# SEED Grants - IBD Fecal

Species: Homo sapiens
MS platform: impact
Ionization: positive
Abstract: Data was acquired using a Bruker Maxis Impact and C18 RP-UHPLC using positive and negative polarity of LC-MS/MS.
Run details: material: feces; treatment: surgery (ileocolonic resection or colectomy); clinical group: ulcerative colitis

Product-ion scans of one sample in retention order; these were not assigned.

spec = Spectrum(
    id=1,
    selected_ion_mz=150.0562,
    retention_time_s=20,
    peakList=[(136.0110,35),(128.0405,3),(110.0328,100),(93.0069,5),(84.0411,10),(82.0388,13),(81.0082,10),(61.0104,4)]
)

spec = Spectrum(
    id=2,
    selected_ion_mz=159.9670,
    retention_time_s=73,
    peakList=[(155.0659,7),(145.0848,8),(144.0782,100),(143.0708,36),(142.0608,5),(118.0633,4),(117.0674,25),(116.0598,4),(115.0519,22),(103.0520,5),(97.0046,4),(91.0551,5)]
)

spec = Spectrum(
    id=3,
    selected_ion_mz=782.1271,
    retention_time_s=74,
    peakList=[(622.0263,24),(162.1059,3),(161.1058,19),(145.0822,11),(144.0787,100)]
)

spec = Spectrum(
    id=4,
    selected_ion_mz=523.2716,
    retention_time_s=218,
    peakList=[(523.2719,100),(521.2599,18),(520.7653,24),(520.2618,32),(498.2499,5),(133.0835,6)]
)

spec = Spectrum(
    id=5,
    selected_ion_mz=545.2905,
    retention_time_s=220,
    peakList=[(545.2852,100),(543.2751,10),(542.7783,27),(542.2774,44),(520.7561,4),(177.1086,3)]
)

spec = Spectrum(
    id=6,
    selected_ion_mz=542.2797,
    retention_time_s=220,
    peakList=[(542.2753,100),(520.7608,6),(520.2650,9),(437.2414,6),(349.1813,6)]
)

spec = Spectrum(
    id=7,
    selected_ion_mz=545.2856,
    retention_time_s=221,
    peakList=[(545.2871,100),(543.2798,9),(542.7774,16),(542.2748,32),(520.2579,4),(498.2415,4),(199.0940,5)]
)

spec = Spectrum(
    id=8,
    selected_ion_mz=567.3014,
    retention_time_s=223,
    peakList=[(567.2992,100),(565.7954,5),(565.2881,13),(564.7893,24),(564.2918,39),(543.2749,2),(542.7825,2),(542.2757,2),(476.2340,2),(393.2074,2),(349.1820,2),(261.1317,4),(133.0851,3),(89.0595,5)]
)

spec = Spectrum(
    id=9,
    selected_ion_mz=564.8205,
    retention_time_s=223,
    peakList=[(520.2656,47),(393.2164,54),(217.1062,49),(180.0984,52),(133.0835,100)]
)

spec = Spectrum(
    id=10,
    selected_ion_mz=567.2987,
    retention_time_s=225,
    peakList=[(567.2971,100),(565.2944,11),(564.7905,22),(564.2913,30),(393.2036,4),(221.1414,4),(180.0987,9),(177.1109,6),(134.0845,5),(133.0854,11),(89.0592,7),(86.0918,4)]
)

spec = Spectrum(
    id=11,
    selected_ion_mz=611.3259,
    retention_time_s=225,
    peakList=[(611.3234,100),(609.3156,14),(608.8225,13),(608.3183,29),(586.8088,5),(486.2550,4),(481.2648,3),(470.2645,3),(469.2549,3),(346.1814,3),(345.1750,10),(344.1704,11),(343.1607,16)]
)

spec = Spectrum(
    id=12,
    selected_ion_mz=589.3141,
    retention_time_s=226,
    peakList=[(589.3120,100),(587.8031,2),(587.3056,9),(586.8044,20),(586.3030,28),(564.7882,1),(564.2912,3),(558.0190,3),(437.2416,3),(393.2123,2),(331.1737,2),(305.1578,4),(217.1019,2),(180.0993,2),(177.1097,2),(133.0830,3),(113.0606,1),(89.0571,4)]
)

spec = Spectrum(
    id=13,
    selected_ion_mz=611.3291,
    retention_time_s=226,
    peakList=[(611.3257,100),(609.8226,2),(609.3205,11),(608.8173,16),(608.3182,22),(586.3112,2),(487.2639,2),(486.2601,3),(471.2695,2),(470.2626,7),(346.1816,2),(345.1735,5),(344.1677,2),(343.1626,4),(177.1123,2),(133.0852,3),(126.0894,2),(89.0588,4)]
)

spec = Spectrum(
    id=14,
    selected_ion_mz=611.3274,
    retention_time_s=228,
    peakList=[(611.3239,100),(609.8194,2),(609.3207,11),(608.8174,21),(608.3162,34),(586.3010,2),(525.2872,1),(481.2676,1),(470.2614,2),(437.2365,2),(393.2080,2),(349.1855,1),(345.1833,2),(344.1755,2),(277.0927,1),(261.1306,2),(217.1017,1),(133.0851,2),(89.0583,1)]
)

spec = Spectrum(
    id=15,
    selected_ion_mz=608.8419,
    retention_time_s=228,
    peakList=[(587.2928,64),(586.3034,69),(481.2588,72),(470.2647,56),(437.2354,61),(393.2047,88),(261.1271,58),(243.1201,100),(177.1070,66),(173.0748,94),(133.0842,86),(89.0608,94)]
)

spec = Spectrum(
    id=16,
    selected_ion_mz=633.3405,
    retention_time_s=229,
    peakList=[(633.3376,100),(631.8314,3),(631.3313,9),(630.8307,18),(630.3308,34),(344.1681,8),(343.1628,10),(221.1321,3),(177.1083,8),(133.0824,7),(89.0566,5)]
)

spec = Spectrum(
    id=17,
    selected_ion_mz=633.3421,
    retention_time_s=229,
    peakList=[(633.3391,100),(631.8365,3),(631.3328,10),(630.8310,16),(630.3295,33),(608.3138,1),(512.2399,4),(481.2621,1),(470.2570,1),(469.2588,5),(468.2477,2),(437.2336,2),(437.1947,1),(393.2083,2),(345.1771,2),(344.1717,23),(343.1644,13),(287.1489,1),(261.1291,1),(243.1193,1),(133.0832,4),(89.0575,2)]
)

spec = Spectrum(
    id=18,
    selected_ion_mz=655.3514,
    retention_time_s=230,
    peakList=[(655.3517,100),(653.3442,9),(652.8456,19),(652.3445,23),(481.2533,4),(349.1804,5),(177.1098,4),(133.0831,4),(89.0581,8)]
)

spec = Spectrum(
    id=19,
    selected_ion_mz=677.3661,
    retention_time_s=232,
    peakList=[(677.3635,100),(675.3657,9),(674.8539,10),(674.3575,17),(569.3082,3),(437.2285,5),(177.1110,3),(133.0823,8),(89.0578,5)]
)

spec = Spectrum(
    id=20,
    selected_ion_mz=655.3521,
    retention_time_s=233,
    peakList=[(655.3509,100),(653.8421,4),(653.3438,15),(652.8433,17),(652.3451,21),(630.3416,2),(525.2908,2),(481.2624,4),(437.2391,2),(393.2080,2),(350.1826,1),(349.1773,1),(305.1554,1),(261.1263,2),(180.1001,1),(155.0677,1),(137.0586,1),(133.0851,6),(111.0455,2),(89.0564,3)]
)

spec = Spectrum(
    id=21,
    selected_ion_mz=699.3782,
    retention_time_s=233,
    peakList=[(699.3782,100),(697.3742,18),(696.8688,16),(696.3693,24),(525.2939,4),(393.2095,4),(261.1282,3),(180.1016,3),(133.0847,4)]
)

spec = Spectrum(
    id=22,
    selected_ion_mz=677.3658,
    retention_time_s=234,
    peakList=[(677.3647,100),(675.8500,2),(675.3578,9),(674.8593,16),(674.3538,26),(525.2916,2),(481.2622,3),(437.2336,3),(393.2085,1),(349.1799,3),(305.1541,1),(144.0773,1),(133.0842,3),(89.0587,2)]
)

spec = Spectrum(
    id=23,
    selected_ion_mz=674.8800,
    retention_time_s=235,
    peakList=[(622.0314,29),(481.2562,37),(437.2376,58),(177.1126,64),(133.0844,100),(89.0605,31)]
)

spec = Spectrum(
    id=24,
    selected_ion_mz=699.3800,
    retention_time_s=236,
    peakList=[(699.3774,100),(697.3729,14),(696.8698,17),(696.3715,29),(644.0016,2),(481.2621,4),(437.2347,3),(375.1971,3),(305.1586,3),(177.1104,3),(133.0840,7),(89.0587,3)]
)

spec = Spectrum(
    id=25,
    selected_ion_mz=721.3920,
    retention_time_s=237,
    peakList=[(721.3914,100),(719.3846,6),(718.8825,24),(718.3807,25),(437.2373,5),(180.1006,4),(133.0826,12)]
)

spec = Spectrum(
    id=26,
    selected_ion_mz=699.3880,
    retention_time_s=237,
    peakList=[(697.8695,14),(697.3676,31),(696.8712,50),(696.3675,100),(622.0248,15),(481.2549,17),(393.2097,13),(180.0983,26),(177.1096,21),(133.0846,51),(89.0592,42)]
)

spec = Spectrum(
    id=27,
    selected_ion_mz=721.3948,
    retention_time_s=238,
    peakList=[(721.3901,100),(719.8920,4),(719.3856,8),(718.8857,19),(718.3822,18),(474.2213,2),(472.2038,4),(437.2342,3),(243.1210,2),(177.1105,3),(133.0838,4),(89.0569,2)]
)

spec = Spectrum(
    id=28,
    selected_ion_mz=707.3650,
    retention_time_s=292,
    peakList=[(707.3658,100),(705.3506,16),(689.3558,5),(644.0158,4),(596.3480,5),(595.3514,17),(593.3332,7),(584.2986,4),(583.2907,12),(582.2774,33),(581.2744,12),(580.2645,33),(565.2784,4),(564.2753,9),(546.2604,4),(471.2686,4),(470.2572,5),(468.2498,4),(458.2038,5),(457.1946,13),(456.1871,9),(455.1783,9),(439.1883,6),(417.2032,5),(415.1844,5),(379.1729,4),(292.1135,7),(290.0971,17)]
)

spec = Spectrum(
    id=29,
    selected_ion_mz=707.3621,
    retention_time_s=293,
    peakList=[(707.3644,100),(705.3508,28),(596.3528,9),(595.3524,19),(593.3259,5),(584.2927,5),(583.2824,20),(582.2807,43),(581.2706,21),(580.2664,58),(564.2645,5),(470.2624,16),(458.2046,7),(457.1982,18),(456.1873,14),(455.1821,22),(439.1890,12),(417.2026,7),(415.1836,4),(397.1735,5),(379.1633,5),(343.1625,5),(292.1118,8),(290.0994,11)]
)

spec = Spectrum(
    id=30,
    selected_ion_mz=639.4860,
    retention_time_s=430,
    peakList=[(639.4857,20),(376.2502,4),(375.2433,33),(358.2314,21),(357.2307,100),(340.2263,14),(339.2193,66),(321.2119,9)]
)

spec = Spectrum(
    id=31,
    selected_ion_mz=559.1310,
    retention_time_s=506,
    peakList=[(559.1324,100),(357.0701,4)]
)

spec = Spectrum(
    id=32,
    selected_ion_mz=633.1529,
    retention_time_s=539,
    peakList=[(633.1492,100),(357.0644,3),(355.0665,3)]
)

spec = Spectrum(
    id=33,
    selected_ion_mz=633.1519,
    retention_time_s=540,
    peakList=[(633.1506,100),(373.0938,3),(357.0669,4),(225.0396,3),(223.0587,3),(184.8885,4)]
)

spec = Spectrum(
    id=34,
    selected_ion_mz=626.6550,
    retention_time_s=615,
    peakList=[(625.0383,15),(624.0331,80),(623.0302,100),(622.0267,5),(559.0142,5),(542.0128,9),(541.0071,14),(478.9856,6),(477.9936,4),(475.9868,3),(456.9853,3),(394.9738,3),(393.9706,4),(190.9004,10)]
)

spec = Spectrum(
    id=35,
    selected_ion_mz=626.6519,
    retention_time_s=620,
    peakList=[(625.0322,5),(624.0341,76),(623.0298,100),(622.0273,5),(559.0233,5),(542.0084,5),(541.0151,17),(478.9924,8),(477.9878,5),(475.9995,3),(456.9939,5),(416.9650,5),(415.9670,3),(414.9830,4),(394.9736,4),(393.9705,5),(332.9561,4),(190.8985,20)]
)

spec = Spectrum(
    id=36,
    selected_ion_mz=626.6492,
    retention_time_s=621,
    peakList=[(625.0345,13),(624.0350,75),(623.0299,100),(622.0288,10),(559.0210,6),(542.0115,6),(541.0091,14),(478.9895,9),(476.9966,5),(456.9888,4),(415.9666,3),(395.9757,4),(393.9686,5),(190.8999,12)]
)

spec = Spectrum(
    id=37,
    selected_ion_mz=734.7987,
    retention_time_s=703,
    peakList=[(430.9057,5),(362.9277,7),(294.9391,9),(226.9496,100),(158.9617,33),(156.9868,6),(90.9740,14)]
)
